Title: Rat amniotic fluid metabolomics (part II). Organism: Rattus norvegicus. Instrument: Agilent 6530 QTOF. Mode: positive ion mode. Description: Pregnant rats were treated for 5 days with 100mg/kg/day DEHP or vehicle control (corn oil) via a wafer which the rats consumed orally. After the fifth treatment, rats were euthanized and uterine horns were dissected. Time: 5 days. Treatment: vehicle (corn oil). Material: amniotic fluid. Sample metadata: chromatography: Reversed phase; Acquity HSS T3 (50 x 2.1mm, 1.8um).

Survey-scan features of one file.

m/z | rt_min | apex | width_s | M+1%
173.961 | 21.91 | 2.0e3 | 4 | -
283.232 | 21.92 | 1.0e4 | 3 | 19
369.243 | 21.92 | 2.2e3 | 20 | -
173.964 | 21.92 | 1.9e3 | 13 | -
335.256 | 21.93 | 4.2e3 | 5 | -
586.507 | 21.93 | 3.2e3 | 4 | 42
367.232 | 21.93 | 2.3e3 | 8 | -
487.324 | 21.94 | 9.2e3 | 6 | -
455.310 | 21.94 | 2.8e3 | 5 | -
288.634 | 21.95 | 7.6e3 | 3 | -
604.294 | 21.95 | 6.1e3 | 3 | 36
321.625 | 21.95 | 5.9e3 | 3 | 36
397.305 | 21.95 | 4.5e3 | 4 | -
185.111 | 21.95 | 3.3e3 | 33 | -
289.632 | 21.95 | 3.3e3 | 3 | -
539.814 | 21.95 | 2.7e3 | 3 | -
281.646 | 21.95 | 2.1e3 | 4 | -
600.279 | 21.96 | 3.2e3 | 3 | -
287.633 | 21.96 | 3.1e3 | 3 | 45
240.101 | 21.96 | 2.5e3 | 5 | -
558.297 | 21.96 | 2.1e3 | 2 | -
538.309 | 21.96 | 1.9e3 | 4 | -
551.315 | 21.96 | 8.4e3 | 3 | 54
394.332 | 21.96 | 5.7e3 | 4 | -
488.326 | 21.96 | 2.9e3 | 5 | -
628.294 | 21.97 | 1.2e4 | 3 | 39
104.107 | 21.97 | 1.1e4 | 8 | -
333.624 | 21.97 | 9.2e3 | 3 | 28
478.293 | 21.97 | 7.9e3 | 4 | -
301.633 | 21.97 | 6.6e3 | 3 | -
624.281 | 21.97 | 6.4e3 | 3 | -
258.625 | 21.97 | 5.7e3 | 3 | -
299.633 | 21.97 | 5.7e3 | 4 | 37
634.310 | 21.97 | 5.6e3 | 4 | 49
293.644 | 21.97 | 4.4e3 | 4 | -
582.294 | 21.97 | 4.1e3 | 3 | -
299.138 | 21.97 | 3.0e3 | 4 | -
607.326 | 21.97 | 2.8e3 | 4 | -
388.528 | 21.97 | 2.8e3 | 2 | -
618.267 | 21.97 | 2.8e3 | 3 | 50
320.624 | 21.97 | 2.6e3 | 3 | -
626.282 | 21.97 | 2.6e3 | 4 | 48
547.343 | 21.97 | 2.6e3 | 4 | -
575.813 | 21.97 | 2.4e3 | 2 | -
329.610 | 21.97 | 2.0e3 | 4 | -
585.304 | 21.97 | 1.9e3 | 3 | -
343.193 | 21.98 | 6.5e3 | 2 | -
542.792 | 21.98 | 3.4e3 | 3 | -
500.279 | 21.98 | 2.4e3 | 4 | -
531.350 | 21.99 | 5.9e3 | 5 | -
524.276 | 22.00 | 1.1e4 | 3 | 34
363.310 | 22.00 | 1.1e4 | 5 | 24
447.265 | 22.00 | 6.3e3 | 6 | 36
195.122 | 22.00 | 6.1e3 | 5 | -
201.133 | 22.00 | 6.0e3 | 5 | 21
380.335 | 22.00 | 4.7e3 | 5 | -
540.243 | 22.00 | 3.8e3 | 2 | -
497.197 | 22.00 | 3.0e3 | 2 | -
554.789 | 22.00 | 2.5e3 | 3 | -
133.929 | 22.00 | 2.0e3 | 42 | -
454.331 | 22.00 | 2.0e3 | 3 | -
548.276 | 22.01 | 9.6e3 | 3 | 34
408.342 | 22.01 | 5.3e3 | 5 | -
521.199 | 22.01 | 2.5e3 | 2 | -
140.068 | 22.01 | 2.2e3 | 48 | -
533.767 | 22.01 | 1.9e3 | 2 | -
146.957 | 22.01 | 1.9e3 | 12 | -
185.108 | 22.02 | 3.0e3 | 8 | -
331.225 | 22.02 | 2.5e3 | 5 | -
193.123 | 22.02 | 2.2e3 | 13 | -
139.053 | 22.02 | 2.0e3 | 4 | -
481.263 | 22.02 | 2.0e3 | 4 | -
239.149 | 22.03 | 9.6e3 | 5 | -
350.302 | 22.03 | 7.5e3 | 4 | -
176.953 | 22.03 | 2.6e3 | 21 | -
395.235 | 22.03 | 2.1e3 | 6 | -
255.231 | 22.03 | 2.0e3 | 6 | -
186.117 | 22.03 | 2.0e3 | 25 | -
189.620 | 22.04 | 8.2e3 | 3 | -
309.219 | 22.04 | 7.1e3 | 4 | -
299.257 | 22.04 | 6.1e3 | 4 | -
169.106 | 22.04 | 5.7e3 | 2 | -
335.252 | 22.04 | 5.3e3 | 26 | -
206.632 | 22.04 | 4.4e3 | 9 | 38
172.976 | 22.04 | 2.9e3 | 4 | -
213.639 | 22.04 | 2.8e3 | 19 | -
378.234 | 22.04 | 2.7e3 | 2 | -
140.961 | 22.05 | 5.4e3 | 56 | -
293.209 | 22.05 | 3.1e3 | 3 | -
250.213 | 22.05 | 2.7e3 | 2 | -
156.985 | 22.05 | 2.6e3 | 4 | -
340.394 | 22.05 | 2.1e3 | 9 | -
489.316 | 22.06 | 3.5e3 | 5 | 37
287.633 | 22.06 | 6.9e3 | 5 | -
321.624 | 22.06 | 6.4e3 | 2 | -
459.329 | 22.06 | 4.5e3 | 6 | 35
626.278 | 22.06 | 3.5e3 | 6 | -
428.773 | 22.06 | 3.3e3 | 3 | -
504.824 | 22.06 | 3.2e3 | 2 | -
375.253 | 22.06 | 3.1e3 | 5 | -
328.609 | 22.06 | 2.0e3 | 3 | -
289.633 | 22.07 | 9.6e3 | 4 | -
287.635 | 22.07 | 8.4e3 | 4 | -
380.528 | 22.07 | 7.4e3 | 3 | 52
333.624 | 22.07 | 6.6e3 | 7 | -
600.273 | 22.07 | 6.0e3 | 2 | 57
281.645 | 22.07 | 5.5e3 | 3 | -
558.293 | 22.07 | 5.0e3 | 3 | 80
634.308 | 22.07 | 4.7e3 | 6 | 41
429.778 | 22.07 | 4.3e3 | 4 | -
516.823 | 22.07 | 3.8e3 | 3 | -
287.133 | 22.07 | 3.8e3 | 4 | -
440.773 | 22.07 | 3.6e3 | 6 | -
594.272 | 22.07 | 3.3e3 | 5 | -
553.636 | 22.07 | 2.9e3 | 2 | -
618.265 | 22.07 | 2.9e3 | 6 | -
327.207 | 22.07 | 2.8e3 | 4 | -
320.624 | 22.07 | 2.6e3 | 2 | -
526.834 | 22.07 | 2.3e3 | 2 | -
636.244 | 22.07 | 2.2e3 | 5 | -
615.263 | 22.07 | 2.2e3 | 3 | -
308.625 | 22.07 | 2.1e3 | 3 | -
625.286 | 22.07 | 2.0e3 | 6 | -
293.644 | 22.08 | 8.7e3 | 5 | -
388.527 | 22.08 | 7.3e3 | 4 | 49
559.297 | 22.08 | 7.3e3 | 3 | 54
441.780 | 22.08 | 7.0e3 | 6 | 66
561.795 | 22.08 | 6.6e3 | 2 | -
561.969 | 22.08 | 6.4e3 | 2 | -
299.134 | 22.08 | 5.5e3 | 3 | -
538.835 | 22.08 | 4.6e3 | 2 | -
856.969 | 22.08 | 4.3e3 | 3 | 89
312.634 | 22.08 | 4.1e3 | 4 | -
798.978 | 22.08 | 4.1e3 | 4 | 81
593.294 | 22.08 | 3.6e3 | 3 | -
243.183 | 22.08 | 3.5e3 | 4 | -
302.632 | 22.08 | 3.2e3 | 5 | -
548.811 | 22.08 | 3.1e3 | 2 | -
851.954 | 22.08 | 2.5e3 | 2 | -
868.971 | 22.08 | 2.2e3 | 2 | 65
842.456 | 22.08 | 2.0e3 | 3 | -
579.773 | 22.08 | 1.9e3 | 3 | -
299.633 | 22.09 | 1.2e4 | 4 | 34
574.302 | 22.09 | 1.1e4 | 3 | 60
846.973 | 22.09 | 9.1e3 | 2 | 87
647.438 | 22.09 | 8.6e3 | 3 | 37
571.301 | 22.09 | 8.3e3 | 4 | 56
824.479 | 22.09 | 7.3e3 | 2 | -
584.296 | 22.09 | 6.3e3 | 3 | 53
831.963 | 22.09 | 5.1e3 | 3 | 93
569.630 | 22.09 | 4.7e3 | 3 | -
570.794 | 22.09 | 4.5e3 | 2 | -
844.463 | 22.09 | 4.1e3 | 3 | 124
582.795 | 22.09 | 2.7e3 | 2 | -
577.630 | 22.09 | 2.4e3 | 2 | -
587.300 | 22.09 | 2.3e3 | 5 | -
858.966 | 22.09 | 2.1e3 | 2 | -
605.782 | 22.09 | 2.1e3 | 4 | -
849.972 | 22.09 | 1.9e3 | 2 | -
826.463 | 22.10 | 1.1e4 | 2 | -
539.403 | 22.10 | 9.5e3 | 4 | -
801.956 | 22.10 | 9.0e3 | 4 | 92
582.293 | 22.10 | 7.8e3 | 5 | -
556.442 | 22.10 | 6.9e3 | 5 | 40
583.292 | 22.10 | 4.9e3 | 3 | -
825.450 | 22.10 | 4.1e3 | 3 | -
540.415 | 22.10 | 3.9e3 | 4 | -
838.975 | 22.10 | 3.5e3 | 2 | -
652.290 | 22.10 | 2.5e3 | 4 | -
790.948 | 22.10 | 2.0e3 | 3 | -
311.631 | 22.10 | 1.9e3 | 3 | -
804.931 | 22.11 | 7.5e3 | 3 | 85
258.624 | 22.11 | 7.4e3 | 4 | 32
500.274 | 22.11 | 6.8e3 | 3 | 33
792.932 | 22.11 | 6.4e3 | 3 | 78
639.264 | 22.11 | 2.7e3 | 5 | -
583.436 | 22.11 | 2.7e3 | 4 | -
813.445 | 22.11 | 2.6e3 | 3 | -
540.274 | 22.11 | 8.1e3 | 2 | 44
550.292 | 22.11 | 6.7e3 | 3 | -
269.244 | 22.11 | 5.2e3 | 5 | -
479.187 | 22.11 | 5.1e3 | 4 | 32
600.264 | 22.11 | 4.8e3 | 5 | -
816.931 | 22.11 | 3.8e3 | 3 | 102
465.343 | 22.11 | 3.8e3 | 2 | -
600.468 | 22.11 | 3.3e3 | 4 | 47
555.619 | 22.11 | 3.1e3 | 2 | 83
780.931 | 22.11 | 3.0e3 | 3 | 51
549.786 | 22.11 | 2.2e3 | 4 | -
283.263 | 22.12 | 9.5e3 | 8 | 23
649.450 | 22.12 | 8.2e3 | 5 | 41
62.061 | 22.12 | 7.8e3 | 4 | -
419.277 | 22.12 | 5.6e3 | 5 | 32
399.356 | 22.12 | 4.5e3 | 4 | -
789.959 | 22.12 | 4.5e3 | 4 | 80
283.638 | 22.12 | 4.2e3 | 4 | -
535.303 | 22.12 | 3.2e3 | 2 | -
432.759 | 22.12 | 3.1e3 | 4 | 63
420.759 | 22.12 | 2.7e3 | 4 | 72
538.290 | 22.12 | 2.3e3 | 4 | -
